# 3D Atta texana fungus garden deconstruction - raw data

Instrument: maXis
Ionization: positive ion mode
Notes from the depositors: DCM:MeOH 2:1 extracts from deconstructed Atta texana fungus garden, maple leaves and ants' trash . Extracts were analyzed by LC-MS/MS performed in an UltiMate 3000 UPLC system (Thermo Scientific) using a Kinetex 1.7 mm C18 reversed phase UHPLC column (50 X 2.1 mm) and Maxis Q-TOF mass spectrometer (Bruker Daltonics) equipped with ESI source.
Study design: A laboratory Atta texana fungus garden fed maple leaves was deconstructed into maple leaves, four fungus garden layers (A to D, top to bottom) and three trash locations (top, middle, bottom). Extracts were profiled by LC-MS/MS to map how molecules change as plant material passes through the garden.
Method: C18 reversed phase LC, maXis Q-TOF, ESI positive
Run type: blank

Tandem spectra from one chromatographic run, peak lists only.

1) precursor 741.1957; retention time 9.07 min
intermediate (5–20 %): [416.0370 415.0367 361.0269 360.0257 355.0673 344.9752 341.0158 301.0577 285.0069 281.0501 240.0938 149.0416]
dominant (> 20 %): [359.0262 300.0612 299.0598 239.0930 225.0415 167.0531]

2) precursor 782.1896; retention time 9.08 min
intermediate (5–20 %): [373.0902 361.0262 360.0307 359.0683 359.0262 358.0642 356.0690 355.0669 301.0602 300.0619 299.0596 285.0077 225.0479 224.0633 223.0605]
dominant (> 20 %): [782.1905 357.0683 184.0706]

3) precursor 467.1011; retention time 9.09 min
minor (≤ 5 %): [431.0863 362.0358 361.0179 360.0192 344.9940 301.0664 282.0509 257.2699 249.2228 226.0370 225.0416 201.1972 189.0951 169.0473 168.0565 167.0534 147.1165]
dominant (> 20 %): [467.1019]

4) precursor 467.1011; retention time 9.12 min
minor (≤ 5 %): [465.2235 362.0225 361.0278 360.0210 359.0254 339.3307 300.0708 299.0541 287.1554 227.0396 225.0511 224.0570 166.0615 149.0411 139.1090]
intermediate (5–20 %): [167.0491]
dominant (> 20 %): [467.1025]

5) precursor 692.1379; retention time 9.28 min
minor (≤ 5 %): [361.0239 359.0628 356.0681 355.0673 302.0573 287.0056 227.0387 226.0418]
intermediate (5–20 %): [358.0676 357.0662 301.0582 300.0623 299.0608 225.0574 225.0424 224.0628 223.0619]
dominant (> 20 %): [692.1380]

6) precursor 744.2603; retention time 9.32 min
intermediate (5–20 %): [551.5036 357.0642 225.0370]
dominant (> 20 %): [573.4832 429.0835 373.0789 371.1025 360.0295 359.0277 355.0710 299.0576 285.0096 281.0487 239.0897 238.0770 237.0772 195.0007 167.0524]

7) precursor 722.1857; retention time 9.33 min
intermediate (5–20 %): [287.0045 223.0623]
dominant (> 20 %): [722.1865 362.0260 361.0247 360.0273 359.0281 358.0679 357.0669 356.0662 355.0694 301.0574 300.0594 299.0592 239.0745 238.0786 237.0783 225.0408]

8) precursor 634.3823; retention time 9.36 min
minor (≤ 5 %): [319.0301 294.9969 236.9344 235.9367]
intermediate (5–20 %): [276.9839 254.9456 253.9480 234.9382]
dominant (> 20 %): [252.9482]

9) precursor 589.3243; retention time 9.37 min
minor (≤ 5 %): [589.3290 319.0314 163.0648]
intermediate (5–20 %): [254.9435 234.9359]
dominant (> 20 %): [253.9468 252.9481]

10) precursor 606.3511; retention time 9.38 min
minor (≤ 5 %): [603.4651 367.1136 331.2209 319.0287 299.0610 278.9818 266.2430 261.2110 257.9506 236.9390 227.0284 224.0583]
intermediate (5–20 %): [276.9850 254.9451 235.9367 234.9371]
dominant (> 20 %): [253.9459 252.9467]

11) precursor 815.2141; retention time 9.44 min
intermediate (5–20 %): [418.9945 415.0354 357.0665 344.9752 301.0581 300.0604 281.0496 240.0938 221.0821 149.0421]
dominant (> 20 %): [359.0269 356.0693 355.0683 299.0598 285.0076 239.0927 225.0405 167.0527]

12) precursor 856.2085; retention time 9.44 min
minor (≤ 5 %): [359.0624]
intermediate (5–20 %): [431.0853 373.0972 372.0996 371.0997 361.0248 360.0279 359.0273 358.0669 356.0688 301.0581 300.0605 299.0602 285.0082 223.0610]
dominant (> 20 %): [856.2081 357.0665 355.0686]

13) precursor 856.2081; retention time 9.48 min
intermediate (5–20 %): [431.0847 373.0926 372.1005 362.0235 361.0259 360.0275 359.0581 359.0266 358.0639 301.0558 300.0576 287.0059 225.0422]
dominant (> 20 %): [856.2064 357.0674 356.0689 355.0664 299.0595]

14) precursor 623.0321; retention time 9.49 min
intermediate (5–20 %): [541.0116 415.9742 353.9519 333.9462 331.9557 309.9516 287.9448 274.9303 269.9356 252.9458]
dominant (> 20 %): [623.0327 558.0145 540.0050 477.9872 475.9891 455.9865 413.9776 393.9698]

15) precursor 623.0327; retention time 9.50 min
intermediate (5–20 %): [540.9984 478.9870 415.9725 393.9688 351.9630 331.9499 311.9456 289.9467 254.9464 253.9464 234.9366]
dominant (> 20 %): [623.0320 558.0153 540.0079 477.9849 475.9940 455.9860 252.9495]

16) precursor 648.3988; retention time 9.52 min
minor (≤ 5 %): [309.0133 291.0028 277.9884 276.9836 235.9388]
intermediate (5–20 %): [254.9442 253.9501 234.9367]
dominant (> 20 %): [252.9480]

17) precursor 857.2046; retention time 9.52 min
intermediate (5–20 %): [431.0886 375.0852 359.0639 359.0234 358.0685 357.0619 356.0740 355.0691 301.0618 299.0614 283.0180 241.0893 239.0911 225.0452 168.0566 167.0514]
dominant (> 20 %): [857.2020 855.2050]

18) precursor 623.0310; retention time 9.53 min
intermediate (5–20 %): [541.0071 475.9878 415.9763 395.9624 351.9573 331.9536 309.9460 291.9355 289.9457 254.9439 253.9477]
dominant (> 20 %): [623.0346 558.0222 540.0043 477.9865 455.9849 393.9697 252.9481]

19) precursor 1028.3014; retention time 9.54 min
intermediate (5–20 %): [1025.1876 455.2260 418.9846 357.0650 301.0595 300.0637 167.0557]
dominant (> 20 %): [445.1178 430.0881 429.0886 373.0859 371.1049 359.0257 356.0683 355.0662 299.0618 297.0786 223.0605]

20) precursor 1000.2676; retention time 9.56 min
intermediate (5–20 %): [445.1267 431.0840 415.0348 360.0273 357.0627 300.0637 297.0756 239.0898]
dominant (> 20 %): [430.0885 429.0916 373.0804 371.1004 359.0272 356.0683 355.0669 299.0605 225.0420 223.0610]

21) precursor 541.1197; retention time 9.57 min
minor (≤ 5 %): [418.0319 417.0312 361.0248 346.9714 345.9779 344.9743 303.0561 302.0597 300.0619 283.0450 239.0907 225.0420 169.0509 168.0557 167.0536]
intermediate (5–20 %): [301.0578 299.0598]
dominant (> 20 %): [541.1200]

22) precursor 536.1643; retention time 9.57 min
minor (≤ 5 %): [416.0377 360.0281 346.9741 283.0298]
intermediate (5–20 %): [415.0363 359.0279 345.9743 301.0589 281.0488 239.0923 225.0407 223.0617 168.0527 149.0421]
dominant (> 20 %): [344.9750 300.0601 299.0601 167.0526]

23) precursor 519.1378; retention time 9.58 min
minor (≤ 5 %): [346.9733 326.9640 226.0417 223.0614]
intermediate (5–20 %): [415.0345 359.0279 345.9772 301.0586 283.0294 281.0490 239.0931 225.0412 168.0544 149.0418]
dominant (> 20 %): [344.9742 300.0605 299.0606 167.0530]

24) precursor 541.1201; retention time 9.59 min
minor (≤ 5 %): [418.0300 417.0321 361.0242 360.0277 346.9730 344.9735 303.0545 302.0593 300.0614 283.0472 282.0516 239.0932 169.0518 168.0553 167.0531]
intermediate (5–20 %): [301.0585 299.0587]
dominant (> 20 %): [541.1199]

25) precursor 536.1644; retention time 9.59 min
minor (≤ 5 %): [416.0366 360.0283 346.9729 345.9757 283.0296 168.0535]
intermediate (5–20 %): [415.0359 359.0274 301.0582 281.0492 239.0929 225.0407 223.0616 149.0421]
dominant (> 20 %): [344.9755 300.0604 299.0601 167.0530]

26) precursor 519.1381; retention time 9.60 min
minor (≤ 5 %): [415.0375 360.0261 346.9753 326.9641 223.0605]
intermediate (5–20 %): [359.0264 345.9752 301.0571 283.0294 281.0490 239.0928 225.0413 168.0537 149.0416]
dominant (> 20 %): [344.9747 300.0605 299.0599 167.0527]

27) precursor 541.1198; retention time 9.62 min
minor (≤ 5 %): [417.0325 362.0235 361.0262 346.9729 303.0556 302.0569 300.0616 283.0429 281.0493 241.0925 239.0936 169.0512 168.0533 167.0529 149.0387]
intermediate (5–20 %): [301.0581 299.0600]
dominant (> 20 %): [541.1197]

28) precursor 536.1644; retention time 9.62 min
minor (≤ 5 %): [326.9623 283.0300 240.0926 168.0541]
intermediate (5–20 %): [416.0350 415.0354 359.0280 345.9749 301.0583 281.0495 239.0930 225.0404 223.0612 149.0422]
dominant (> 20 %): [344.9755 300.0600 299.0597 167.0528]

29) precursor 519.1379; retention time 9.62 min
minor (≤ 5 %): [284.0319 240.0897]
intermediate (5–20 %): [415.0376 359.0290 346.9708 345.9769 326.9655 301.0559 283.0293 281.0500 239.0914 225.0410 168.0538 149.0424]
dominant (> 20 %): [344.9750 300.0612 299.0593 167.0532]

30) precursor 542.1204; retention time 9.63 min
minor (≤ 5 %): [418.0434 362.0215 348.9666 347.9708 346.9707 345.9864 303.0582 302.0581 300.0570 299.0583 285.0344 284.0421 227.0426 169.0490 168.0562 167.0545]
intermediate (5–20 %): [301.0580]
dominant (> 20 %): [542.1209]

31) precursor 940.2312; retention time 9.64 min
intermediate (5–20 %): [893.1083 684.9998 612.9458 609.9967 596.9210 460.9542]
dominant (> 20 %): [683.0119 668.9520 610.9854 608.9919 595.9600 594.9358 355.0700 299.0601 239.0941 225.0421 195.0002 167.0545]

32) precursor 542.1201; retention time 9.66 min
minor (≤ 5 %): [419.0341 418.0405 361.0376 347.9711 346.9765 303.0633 302.0554 300.0645 299.0615 282.0474 241.1006 240.0966 227.0387 168.0504 167.0562 149.0419]
intermediate (5–20 %): [301.0567]
dominant (> 20 %): [542.1198]

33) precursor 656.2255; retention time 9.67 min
minor (≤ 5 %): [311.0949 299.0667 181.0679]
intermediate (5–20 %): [239.0742 238.0770]
dominant (> 20 %): [237.0768]

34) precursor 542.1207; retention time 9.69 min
minor (≤ 5 %): [419.0286 348.9673 346.9745 311.1146 303.0525 299.0630 289.0074 282.0555 239.0883 225.0416 223.0783 169.0520]
intermediate (5–20 %): [347.9730 302.0588 301.0572 300.0588 167.0509]
dominant (> 20 %): [542.1208]

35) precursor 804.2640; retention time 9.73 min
intermediate (5–20 %): [565.0740 564.0724 563.0675 549.0153 493.0081 418.9927 360.0249 300.0603 225.0386 221.0843 132.0809]
dominant (> 20 %): [474.9979 359.0293 355.0677 299.0606 240.0966 239.0926 167.0514]

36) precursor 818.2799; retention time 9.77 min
intermediate (5–20 %): [503.1074 371.1014 361.0255 360.0305 300.0542 285.0135 241.0929 239.0925 238.0777]
dominant (> 20 %): [429.0855 373.0782 359.0263 356.0699 355.0678 299.0603 237.0759 167.0546 132.0979]

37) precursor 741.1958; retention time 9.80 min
intermediate (5–20 %): [573.4750 415.0370 360.0348 355.0670 344.9800 301.0596 285.0054 281.0508 240.0952 195.0019 168.0527 149.0436]
dominant (> 20 %): [359.0254 300.0598 299.0611 239.0921 225.0415 167.0517]

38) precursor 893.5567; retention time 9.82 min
minor (≤ 5 %): [617.2625 614.2470 583.2309 239.0930]
intermediate (5–20 %): [893.5565 616.2576 615.2566 541.2480]
dominant (> 20 %): [540.2444 539.2407]

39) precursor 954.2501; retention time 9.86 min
dominant (> 20 %): [821.1513 820.1387 819.1313 802.1337 801.1243 729.0866 714.0553 713.0568 683.0073 610.9858 609.9880 608.9902 594.9318 539.2415 355.0709 299.0589 239.0929 167.0520]

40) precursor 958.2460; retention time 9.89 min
dominant (> 20 %): [820.1429 803.1265 802.1293 714.0563 610.9863 609.9905 608.9841 595.9405 594.9393 361.0280 357.0658 356.0681 355.0695 299.0612 239.0920 225.0403 181.0685 167.0533]

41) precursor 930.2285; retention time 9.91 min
intermediate (5–20 %): [431.0862 430.0865 373.0964 372.0991 371.0984 361.0239 360.0277 358.0672 301.0586 300.0606 285.0077 223.0611]
dominant (> 20 %): [930.2267 359.0265 357.0664 356.0688 355.0684 299.0602]

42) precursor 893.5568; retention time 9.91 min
minor (≤ 5 %): [614.2488 583.2327 429.0887 360.0262 356.0686 355.0690 299.0588 239.0921 225.0406 167.0530]
intermediate (5–20 %): [893.5562 616.2598 615.2567 541.2453 359.0282]
dominant (> 20 %): [540.2440 539.2405]

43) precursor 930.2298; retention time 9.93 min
intermediate (5–20 %): [431.0843 429.0833 360.0258 358.0683 300.0621 285.0072 239.0954 225.0427 223.0603 167.0547]
dominant (> 20 %): [930.2305 361.0276 359.0241 357.0678 356.0662 355.0699 301.0562 299.0612]

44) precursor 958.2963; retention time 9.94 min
intermediate (5–20 %): [915.5341 772.0792 683.0074 616.2544 610.9927 608.9874 596.9285 595.9489 561.2157 359.0217 299.0599 239.0905]
dominant (> 20 %): [894.5559 893.5622 615.2585 540.2422 539.2401 167.0524]

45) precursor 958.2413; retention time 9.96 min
intermediate (5–20 %): [915.5147 685.0076 612.9576 608.9846 549.0222 240.0932 149.0414]
dominant (> 20 %): [894.5576 893.5576 772.0767 684.0018 615.2549 594.9333 540.2455 539.2389 299.0593 239.0935 167.0539]

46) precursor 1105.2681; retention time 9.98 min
intermediate (5–20 %): [745.9885 743.9773 445.1120 356.0664 240.0995 221.0793 149.0439]
dominant (> 20 %): [831.0446 744.9731 742.9742 475.0043 371.0971 359.0289 355.0647 299.0572 239.0910 225.0392 167.0512]

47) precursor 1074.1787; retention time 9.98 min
intermediate (5–20 %): [361.0233 360.0283 357.0639 300.0623 239.0960 225.0433]
dominant (> 20 %): [445.1129 430.0863 429.0844 373.0837 372.0991 371.1011 359.0242 356.0735 355.0664 299.0588 285.0078 223.0602]

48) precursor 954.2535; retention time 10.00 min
intermediate (5–20 %): [893.5572 668.9661 615.2535 610.9923 609.9922 534.9642 359.0291 355.0747 221.0839]
dominant (> 20 %): [608.9870 540.2431 539.2441 475.0034 418.9961 299.0586 240.0923 239.0923 167.0526]

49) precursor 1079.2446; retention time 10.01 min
intermediate (5–20 %): [431.0849 375.0764 373.0946 360.0302 359.0281 300.0613 225.0474]
dominant (> 20 %): [1079.2469 430.0898 429.0901 371.1017 357.0695 356.0676 355.0696 299.0596 239.0911 223.0623 167.0515]

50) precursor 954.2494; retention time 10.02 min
intermediate (5–20 %): [893.5670 684.0139 671.9616 668.9590 594.9321 534.9771 475.0087 418.9876 359.0334 281.0582 240.0947]
dominant (> 20 %): [609.0013 540.2424 539.2392 355.0696 299.0617 239.0939 167.0538]

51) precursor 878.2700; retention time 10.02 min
dominant (> 20 %): [874.5877 637.0915 596.2902 595.2760 594.2763 550.0204 549.0217 478.9626 475.0046 460.9511 415.0351 359.0247 355.0730 299.0616 239.0932 221.0825 167.0540 149.0435]

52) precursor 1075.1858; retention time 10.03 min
dominant (> 20 %): [941.0775 940.0665 909.0107 908.0154 907.0162 891.0080 833.9973 832.9893 818.9489 804.9443 803.9426 802.9456 429.0916 418.9962 359.0313 355.0696 299.0570 167.0545]

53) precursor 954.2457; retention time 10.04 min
intermediate (5–20 %): [772.0847 685.0065 549.0253 475.0008 225.0405 221.0837 149.0426]
dominant (> 20 %): [771.0804 684.0121 683.0096 668.9569 608.9913 595.9344 594.9409 299.0605 240.0929 239.0920 167.0530]

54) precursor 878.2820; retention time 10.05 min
intermediate (5–20 %): [550.0260 475.0061 225.0414 221.0826]
dominant (> 20 %): [638.0996 637.0874 551.0195 549.0266 478.9621 415.0351 359.0282 355.0676 299.0593 241.0922 240.0932 239.0943 167.0529 149.0425]

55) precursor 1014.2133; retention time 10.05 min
dominant (> 20 %): [865.0685 792.0476 791.0435 790.0512 789.0515 775.0145 774.0250 773.0213 744.9761 743.9738 742.9697 684.9521 670.9478 669.9568 668.9560 299.0589 239.0945 167.0522]

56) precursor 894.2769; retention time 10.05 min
minor (≤ 5 %): [419.9975 415.0372 285.0364 225.0411 221.0800]
intermediate (5–20 %): [616.2604 615.2574 608.9847 541.2473 535.9661 534.9658 418.9928 299.0600 240.0916]
dominant (> 20 %): [540.2460 539.2408 239.0935 167.0540]

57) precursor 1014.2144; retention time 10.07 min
intermediate (5–20 %): [775.0229 670.9522 535.9696]
dominant (> 20 %): [793.0400 792.0524 791.0504 790.0557 789.0547 774.0177 773.0330 742.9681 684.9476 669.9529 668.9573 299.0603 239.0927 181.0707 167.0522]

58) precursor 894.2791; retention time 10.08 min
minor (≤ 5 %): [614.2463 583.2449 535.9655 299.0654 285.0354 285.0017 282.0570 225.0466 168.0541]
intermediate (5–20 %): [616.2559 542.2322 541.2444 534.9662 239.0940 167.0582]
dominant (> 20 %): [615.2555 540.2437 539.2402]

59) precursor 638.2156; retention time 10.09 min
intermediate (5–20 %): [415.0385 357.0748 356.0647 303.0082 301.0570 296.1311 285.9989 281.0510 257.2478 240.0864 169.0504 130.0885]
dominant (> 20 %): [418.9954 355.0690 299.0612 285.0067 239.0917 167.0492]

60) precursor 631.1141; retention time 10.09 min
minor (≤ 5 %): [494.3308 417.3646 358.0760 351.0628 255.0527]
intermediate (5–20 %): [363.2996 334.1890 326.9718 124.0732]
dominant (> 20 %): [631.1120]

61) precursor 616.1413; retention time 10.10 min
intermediate (5–20 %): [421.9919 420.9927 288.0045 285.0078]
dominant (> 20 %): [616.1405 359.0650 358.0675 357.0673 356.0702 302.0585 301.0585 300.0607 299.0611 287.0059 241.0908 240.0927 239.0926 167.0523]

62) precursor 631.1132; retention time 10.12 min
minor (≤ 5 %): [469.2042 281.1364 163.1074]
intermediate (5–20 %): [461.2654 375.2437 332.1544 249.2090 236.0501]
dominant (> 20 %): [631.1144]

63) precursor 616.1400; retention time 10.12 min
dominant (> 20 %): [616.1398 359.0636 358.0670 357.0661 356.0700 355.0695 302.0573 301.0584 300.0593 288.0028 287.0060 286.0073 285.0090 242.0920 241.0909 240.0935 239.0918 167.0533]

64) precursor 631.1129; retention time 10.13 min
minor (≤ 5 %): [289.1316]
intermediate (5–20 %): [172.0341 148.1211]
dominant (> 20 %): [631.1147]

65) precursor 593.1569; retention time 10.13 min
intermediate (5–20 %): [373.0804 301.0595 287.0031 286.0070 281.0513 240.0920 225.0420 221.0807]
dominant (> 20 %): [418.9968 357.0706 356.0663 355.0693 303.0172 300.0615 299.0634 285.0088 239.0928 167.0512]

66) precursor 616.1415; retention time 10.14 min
dominant (> 20 %): [616.1390 359.0658 358.0669 357.0664 356.0694 355.0674 302.0579 301.0575 300.0607 299.0603 287.0046 286.0084 285.0088 241.0914 240.0938 239.0925 169.0490 167.0534]

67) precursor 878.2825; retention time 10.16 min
intermediate (5–20 %): [874.5676 493.0049 474.9987 460.9430 241.0901 240.0897]
dominant (> 20 %): [637.0945 550.0259 549.0225 478.9579 415.0338 359.0268 355.0654 300.0574 299.0583 239.0926 225.0385 167.0536]

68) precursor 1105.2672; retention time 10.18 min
intermediate (5–20 %): [937.1488 359.0302 355.0696]
dominant (> 20 %): [953.1357 951.1376 936.1141 832.0468 818.0019 744.9761 743.9800 742.9743 608.9921 478.9632 418.9956 299.0602 239.0907 221.0833 167.0530]

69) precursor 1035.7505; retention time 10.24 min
minor (≤ 5 %): [759.5252 758.5332 614.4932 401.2866 383.2778 341.2703 337.2721 336.2695 262.2227 261.2169 239.2377 167.0568 137.1277 123.1132 97.0991]
intermediate (5–20 %): [757.5198 335.2576]
dominant (> 20 %): [1035.7493]

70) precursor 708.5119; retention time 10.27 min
minor (≤ 5 %): [383.1396]
intermediate (5–20 %): [665.4619 609.3989 553.3358 497.2692 440.2065 439.2035]
dominant (> 20 %): [664.4564 663.4526 608.3945 607.3902 552.3322 551.3277 496.2685 495.2649]

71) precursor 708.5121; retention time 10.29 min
minor (≤ 5 %): [665.4611 497.2707 440.2041 383.1385]
intermediate (5–20 %): [609.3993 553.3350]
dominant (> 20 %): [664.4567 663.4538 608.3933 607.3911 552.3313 551.3279 496.2672 495.2648 439.2023]

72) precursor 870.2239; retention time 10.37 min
minor (≤ 5 %): [299.0665 167.0510]
intermediate (5–20 %): [870.2267 535.2610 534.2488 361.0318 360.0243 357.0607 356.0663 355.0624 301.0614 300.0575 239.0898 237.0741]
dominant (> 20 %): [594.2800 593.2711 592.2683 533.2546]

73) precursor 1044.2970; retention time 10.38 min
intermediate (5–20 %): [772.0818 771.0800 757.0263 684.0114 669.9541 668.9579 608.9891 595.9372 594.9359 478.9603 359.0259 225.0401]
dominant (> 20 %): [683.0102 534.9728 299.0596 240.0930 239.0927 167.0525]

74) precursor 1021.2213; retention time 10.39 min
minor (≤ 5 %): [608.9872 535.9766 475.0058 418.9850 168.0510]
intermediate (5–20 %): [684.0110 670.9552 534.9655 355.0625 299.0617 241.0920 240.0947 225.0431 222.0830 221.0823]
dominant (> 20 %): [1021.2172 239.0920 167.0524]
